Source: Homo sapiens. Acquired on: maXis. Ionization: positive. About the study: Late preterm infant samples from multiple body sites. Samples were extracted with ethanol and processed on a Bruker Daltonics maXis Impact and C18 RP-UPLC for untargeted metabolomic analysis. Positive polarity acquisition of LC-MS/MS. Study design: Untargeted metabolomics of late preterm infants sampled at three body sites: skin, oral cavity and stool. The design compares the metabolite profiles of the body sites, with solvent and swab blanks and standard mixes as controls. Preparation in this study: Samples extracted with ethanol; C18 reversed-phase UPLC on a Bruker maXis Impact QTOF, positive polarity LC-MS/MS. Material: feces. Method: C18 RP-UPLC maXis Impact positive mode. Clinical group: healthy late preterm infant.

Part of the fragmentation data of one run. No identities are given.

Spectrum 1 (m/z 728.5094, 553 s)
strong (>30%): 728.510
medium (5-30%): 726.513 726.179 725.843 725.510
weak (<5%): 726.841 725.982 725.397 724.980 680.473 679.469 621.426 564.391 563.387 561.371 505.343 448.303 447.300 389.257 331.213 313.208 233.179 215.149 186.126 184.076 175.136 157.106 117.093

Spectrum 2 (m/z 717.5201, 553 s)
strong (>30%): 679.470 621.426 563.384 505.341 447.298 389.258 233.177 184.076 175.136 157.121 157.108 117.092
medium (5-30%): 680.471 545.380 496.839 467.318 448.301 438.799 438.293 409.275 380.253 371.248 331.213 313.202 215.149 186.127 115.076 99.081

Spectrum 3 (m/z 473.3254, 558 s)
strong (>30%): 361.197 305.134
medium (5-30%): 418.265 417.260 362.201 306.141 249.071
weak (<5%): 473.328 337.112 307.140

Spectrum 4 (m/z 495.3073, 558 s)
strong (>30%): 495.305
weak (<5%): 184.079

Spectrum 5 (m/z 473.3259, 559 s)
strong (>30%): 362.201 361.196 305.135
medium (5-30%): 473.325 471.331 417.267 338.106 337.109 249.071
weak (<5%): 306.141

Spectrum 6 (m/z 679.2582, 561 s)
strong (>30%): 365.141 337.109
medium (5-30%): 367.148 366.145 338.113
weak (<5%): 184.076

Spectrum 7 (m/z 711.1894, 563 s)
strong (>30%): 563.382 366.144 365.141 337.111 262.255 233.178 175.135 157.125 117.093 115.075 108.087 99.081 87.044
medium (5-30%): 709.512 709.477 709.428 690.490 679.483 621.423 506.347 505.338 487.332 447.307 429.287 389.255 184.075 157.099 137.109

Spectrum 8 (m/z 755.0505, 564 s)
strong (>30%): 737.515 679.466 621.426 564.386 563.386 505.340 447.299 389.259 313.200 233.178 186.127 184.078 175.134 157.124 157.106 117.092 99.081
medium (5-30%): 753.548 622.426 506.349 429.285 390.267 331.213 291.221 273.190 215.148 118.094 115.077

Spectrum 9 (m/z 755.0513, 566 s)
strong (>30%): 737.517 679.466 621.424 563.385 505.341 447.297 389.255 331.216 313.207 233.178 186.128 184.077 175.136 157.106 117.093 115.076
medium (5-30%): 680.473 622.429 564.389 506.340 448.301 337.114 291.221 244.174 215.147 108.089 99.082 81.031

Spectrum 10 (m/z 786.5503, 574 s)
strong (>30%): 786.551
medium (5-30%): 184.078
weak (<5%): 784.607 783.598 737.503 679.471 622.431 621.426 564.392 563.386 505.341 503.322 448.312 447.300 389.253 337.107 331.216 273.192 233.178 186.125 177.122 175.136 157.122 117.093 115.076 87.038 81.033

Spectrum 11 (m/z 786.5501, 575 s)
strong (>30%): 786.549
medium (5-30%): 447.296 389.255
weak (<5%): 784.592 738.519 737.511 680.464 679.463 621.421 563.381 561.367 506.349 505.338 448.294 390.259 337.104 331.214 313.205 244.173 233.179 215.147 186.127 184.075 175.136 157.123 157.105 117.092 99.082

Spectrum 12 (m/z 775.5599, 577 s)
strong (>30%): 737.505 679.471 621.422 563.383 505.336 447.299 389.256 233.177 186.126 175.135 157.125 117.093 99.081
medium (5-30%): 738.518 680.471 622.430 564.388 506.347 448.302 390.256 371.243 331.216 313.204 291.218 215.147 157.106 115.077 87.044

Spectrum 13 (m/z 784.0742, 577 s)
strong (>30%): 737.509 680.469 679.467 621.424 564.389 563.385 505.340 447.296 389.255 331.216 313.204 233.178 186.127 184.075 175.135 157.125 157.105 117.092
medium (5-30%): 738.517 622.428 506.346 448.305 445.238 390.257 371.238 337.108 215.151 115.076

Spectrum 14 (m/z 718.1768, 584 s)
strong (>30%): 518.500 264.273
medium (5-30%): 699.570 698.568 537.512 536.508 520.509 519.501 506.502 282.284 265.276 252.272 184.077
weak (<5%): 563.381 538.514 525.358 507.506 447.294 438.292 409.274 389.257 380.247 283.287 272.259 253.273 233.177 175.135 157.120

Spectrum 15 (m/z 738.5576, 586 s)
strong (>30%): 738.557
weak (<5%): 736.506 735.553 563.388 554.886 554.377 525.358 505.347 496.342 495.329 447.290 438.288 409.777 409.273 389.248 371.248 337.111 264.270 206.141 186.126 175.137 117.093 99.080

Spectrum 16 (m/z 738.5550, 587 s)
strong (>30%): 738.559
medium (5-30%): 496.337 467.318
weak (<5%): 735.510 679.469 621.427 563.379 554.381 525.861 525.357 495.331 467.821 447.300 439.281 438.793 438.292 421.227 409.277 389.254 380.254 331.214 233.176 157.105 117.093 115.076 99.083 87.043 81.031

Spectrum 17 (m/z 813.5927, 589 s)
strong (>30%): 795.552 737.508 679.471 621.430 564.383 563.382 505.341 448.300 447.299 389.257 337.108 233.177 186.127 175.135 157.124 157.106 117.092
medium (5-30%): 738.513 622.429 387.246 371.241 331.216 313.203 291.221 244.168 215.148 115.077 108.086

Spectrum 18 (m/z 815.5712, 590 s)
strong (>30%): 815.571
medium (5-30%): 505.343
weak (<5%): 796.555 795.543 738.506 737.510 680.469 679.471 622.427 621.422 564.384 563.384 447.297 389.253 371.242 337.108 331.212 313.202 273.190 233.180 215.146 206.143 186.128 175.135 157.123 157.105 117.093 99.081

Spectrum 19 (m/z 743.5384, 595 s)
strong (>30%): 741.600 738.521 737.512 680.470 679.469 621.424 583.900 583.401 563.384 554.378 525.861 525.360 505.336 496.332 467.312 447.296 438.791 438.294 409.778 409.275 389.233 380.249 337.110 331.214 186.125 175.135 117.093 115.077

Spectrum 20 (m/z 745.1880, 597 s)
strong (>30%): 745.187
medium (5-30%): 741.577 737.511 525.360 496.840 496.335 467.817 467.314 447.302 438.295 409.268 262.256 186.126 117.092
weak (<5%): 680.473 679.466 621.420 612.921 583.399 563.381 505.339 438.797 380.251 371.250 280.270 175.140 157.123 99.079

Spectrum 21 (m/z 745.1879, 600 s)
strong (>30%): 745.186
medium (5-30%): 737.515 621.433 563.376 554.376 544.514 505.344 496.336 467.820 467.319 447.299 438.293 409.272 389.251 262.256 157.106 117.093
weak (<5%): 679.472 562.522 525.363 496.842 380.252 351.231 263.261 233.177 215.148 186.125 175.135

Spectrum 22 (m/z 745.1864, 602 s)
strong (>30%): 745.187 262.257
medium (5-30%): 737.511 679.459 563.380 554.381 545.520 544.511 525.356 496.836 496.330 467.314 447.296 438.289 409.269 263.260 244.169 117.092
weak (<5%): 621.429 583.396 505.342 389.256 380.253 351.229 280.265 250.255 233.180 157.105

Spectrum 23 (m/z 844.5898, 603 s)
strong (>30%): 844.591
medium (5-30%): 621.425 563.379 505.337 447.298 389.254 175.134
weak (<5%): 795.551 738.514 737.508 680.493 679.467 622.432 564.385 561.365 506.346 503.323 371.243 337.102 331.210 313.203 302.212 273.189 244.167 233.177 186.127 157.106 117.091

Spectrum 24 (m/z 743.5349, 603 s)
strong (>30%): 737.510 679.469 621.422 563.383 554.377 525.363 496.331 467.314 447.295 438.293 389.254 380.252 262.255 157.107
medium (5-30%): 583.401 505.340 496.837 467.820 409.276 371.243 351.227 313.201 280.267 263.260 186.128 175.134 117.093 115.076

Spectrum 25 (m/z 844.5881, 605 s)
strong (>30%): 844.591
medium (5-30%): 621.426 563.387 447.299
weak (<5%): 795.552 738.519 737.511 680.460 679.475 622.421 506.348 505.340 448.305 445.279 389.255 331.213 313.201 255.156 244.169 233.178 215.144 186.127 175.135 157.126 157.105 117.092 115.077 99.082

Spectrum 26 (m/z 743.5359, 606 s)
strong (>30%): 737.510 679.468 621.420 583.397 563.384 554.879 554.370 525.863 525.356 505.340 496.835 496.335 467.817 467.313 447.299 439.299 438.794 438.290 409.774 409.270 389.256 380.249 351.232 233.175 186.127 175.135 157.122 117.092

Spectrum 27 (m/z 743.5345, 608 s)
strong (>30%): 737.504 679.468 621.432 563.374 525.359 505.334 496.338 467.316 447.297 438.796 438.291 409.772 409.266 389.253 380.245 175.134 99.081
medium (5-30%): 738.512 583.402 554.873 554.380 525.860 496.833 351.232 331.210 186.128 157.124 117.091

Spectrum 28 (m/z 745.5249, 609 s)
strong (>30%): 745.519
medium (5-30%): 737.511 679.467 622.425 621.421 583.396 563.374 554.881 554.376 525.853 525.360 505.335 496.842 496.333 467.817 467.317 447.298 438.796 438.292 409.268 389.255 380.748 380.245 371.244 342.224 313.200 117.092 99.079

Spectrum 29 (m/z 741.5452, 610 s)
strong (>30%): 737.506 679.467 621.430 563.383 554.373 525.857 525.359 505.336 496.833 496.334 467.819 467.314 447.294 438.796 438.292 409.776 409.271 389.252 380.252 371.244 233.180 186.128 175.135 117.091 99.083
medium (5-30%): 554.873 468.319 157.122

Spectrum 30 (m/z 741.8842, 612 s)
strong (>30%): 737.507 680.467 679.471 621.423 583.897 563.382 554.384 525.864 525.358 505.342 496.840 496.336 467.818 467.311 447.299 438.795 438.289 409.773 409.270 389.257 380.250 371.245 175.133 117.092 115.077
medium (5-30%): 526.367 351.232 157.121

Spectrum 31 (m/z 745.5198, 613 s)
strong (>30%): 745.522
medium (5-30%): 737.507 679.462 621.430 554.877 554.387 525.858 525.359 505.336 496.840 496.335 467.821 467.312 447.298 438.793 438.293 409.775 409.270 389.255 380.248 313.198 186.128 175.135 157.122 117.091 87.046
weak (<5%): 622.422 331.215

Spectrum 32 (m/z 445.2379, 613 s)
strong (>30%): 443.340
medium (5-30%): 445.238 443.275 389.174 333.112 315.099 259.035 179.072 132.106

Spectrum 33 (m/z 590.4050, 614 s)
strong (>30%): 590.406
weak (<5%): 588.730 563.381 539.265 506.358 496.846 481.235 467.307 447.294 438.794 438.294 389.257 380.242 365.146 331.219 313.199 249.073 247.048 232.117 203.095 186.124 174.072

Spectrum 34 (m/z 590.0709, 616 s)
strong (>30%): 590.070
medium (5-30%): 505.340 389.258 174.073
weak (<5%): 587.555 563.384 506.352 481.238 467.314 447.294 445.285 438.293 423.195 409.268 371.241 365.149 337.110 313.202 307.108 305.093 261.141 249.062 247.053 232.114 204.094 203.095 175.136 117.091

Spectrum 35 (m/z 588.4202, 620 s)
strong (>30%): 558.020 447.297 389.252 264.272
medium (5-30%): 568.517 563.379 505.344 365.142 282.279 265.273 261.138

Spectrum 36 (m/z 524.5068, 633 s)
strong (>30%): 250.256
medium (5-30%): 268.267 264.271 251.258 238.256
weak (<5%): 506.499 282.282 269.268 265.269 256.266 252.265 239.256

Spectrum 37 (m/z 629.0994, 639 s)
strong (>30%): 629.101
medium (5-30%): 621.427 563.388 505.345 447.295 389.252
weak (<5%): 622.421 564.394 506.338 467.818 467.314 438.796 438.299 429.293 409.772 409.274 380.248 351.234 342.220 331.216 261.136 249.069 239.094 233.178 203.097 175.134 174.075 117.091

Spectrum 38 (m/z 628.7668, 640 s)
strong (>30%): 628.765
medium (5-30%): 621.421 563.379 505.342 447.291 389.254 174.073
weak (<5%): 622.426 564.382 539.263 506.333 496.328 467.814 467.313 438.799 438.296 409.771 380.247 331.212 313.201 261.140 249.066 247.049 233.114 203.094 186.125 175.134 117.091

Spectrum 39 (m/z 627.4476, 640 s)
strong (>30%): 624.038 621.423 563.378 505.342 447.294 389.256
medium (5-30%): 625.035 622.427 506.341 467.312 438.796 438.293 409.769 409.275 380.241 371.245 351.229 331.212 313.205 249.065 233.175 232.118 204.096 175.136 174.074 157.123 157.105 117.091

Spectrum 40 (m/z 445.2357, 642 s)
strong (>30%): 443.338
medium (5-30%): 445.240 443.264 389.177 343.167 315.101 259.039 179.068 177.029

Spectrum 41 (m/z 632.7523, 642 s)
strong (>30%): 629.769 629.435 629.099
medium (5-30%): 630.438 630.104 563.379 447.295 174.075
weak (<5%): 630.785 628.762 622.432 621.419 598.320 539.272 505.331 481.231 425.191 423.189 389.259 365.147 307.108 305.087 249.065 232.117 203.094 175.071 149.043 117.093

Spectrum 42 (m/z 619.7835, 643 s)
strong (>30%): 558.018 540.009 477.993
medium (5-30%): 559.020 541.011 505.339 475.998 455.992 447.296 415.976 413.978 393.974 389.256 380.245 351.962 331.957 289.943 117.092
weak (<5%): 496.329 467.318 457.984 438.291 409.766 409.271 351.227 287.949 175.134 125.992

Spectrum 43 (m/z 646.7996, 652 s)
strong (>30%): 621.430 505.338 447.294 438.291 337.106
medium (5-30%): 622.419 621.389 563.381 506.345 496.834 467.317 448.294 445.282 438.798 410.267 409.273 389.256 380.254 331.208 313.199 263.170 261.138 186.128 175.128 174.076 157.122 117.091 108.088

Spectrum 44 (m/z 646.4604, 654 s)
strong (>30%): 621.424 563.380 505.337 496.334 447.294 438.295 389.254 337.108 313.204 186.125 117.091
medium (5-30%): 622.417 506.337 496.838 467.312 458.309 445.285 438.793 409.774 409.271 380.252 351.229 322.208 273.191 232.119 203.095 175.135 115.076

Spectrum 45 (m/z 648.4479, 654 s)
strong (>30%): 648.448 337.108
medium (5-30%): 621.423 563.382 505.337 467.315 447.296 389.253 380.251 351.226 175.137 117.092
weak (<5%): 554.374 525.357 496.833 496.338 467.822 445.279 438.793 438.291 409.775 409.268 380.750 371.248 338.115 233.176 203.095 186.123

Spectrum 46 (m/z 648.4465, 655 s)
strong (>30%): 648.448
medium (5-30%): 621.420 563.379 505.337 467.312 447.295 438.290 409.271 389.256 337.106 117.092
weak (<5%): 622.430 554.375 496.838 496.334 438.794 409.774 380.753 380.247 338.111 331.210 313.203 233.175 232.114 203.096 175.135 174.073 99.082

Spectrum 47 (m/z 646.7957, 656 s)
strong (>30%): 621.426 563.382 505.339 496.336 467.312 447.298 438.292 409.272 389.254 337.108 313.201 175.133 117.092
medium (5-30%): 564.380 525.856 506.337 467.815 438.790 409.770 380.246 371.241 351.229 331.213 233.177 203.094 186.127 115.076 99.081

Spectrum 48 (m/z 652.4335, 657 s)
strong (>30%): 649.118 648.784 337.105
medium (5-30%): 649.791 649.446 648.436 621.427 563.382 505.334 365.144 338.112 307.110 261.134 249.062 247.048 232.114 207.019 203.093 174.074
weak (<5%): 648.109 597.318 539.270 481.244 447.298 423.196 389.253 204.094 99.081

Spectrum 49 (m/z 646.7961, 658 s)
strong (>30%): 621.422 563.380 505.340 496.338 467.311 447.295 438.296 409.268 389.254 380.250 337.106 186.126 117.092
medium (5-30%): 564.391 554.377 525.356 496.837 467.818 448.298 438.797 409.775 371.245 331.215 313.200 233.179 174.074 157.125 99.080

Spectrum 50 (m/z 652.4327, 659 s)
strong (>30%): 649.451 649.117 648.782 337.108
medium (5-30%): 649.788 648.442 621.420 539.268 505.339 481.234 447.297 423.193 338.111 249.063 247.048 232.112 209.033 203.094 174.071 117.093
weak (<5%): 597.311 564.385 563.379 367.145 365.153 307.108 207.019 154.059

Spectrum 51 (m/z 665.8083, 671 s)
strong (>30%): 622.421 621.420 563.382 554.878 525.352 505.339 496.333 467.311 448.301 447.296 438.294 409.268 389.254 380.255 186.126 175.133 157.105 117.090
medium (5-30%): 583.397 564.378 506.339 467.816 438.788 409.776 351.227 342.222 331.209 313.205
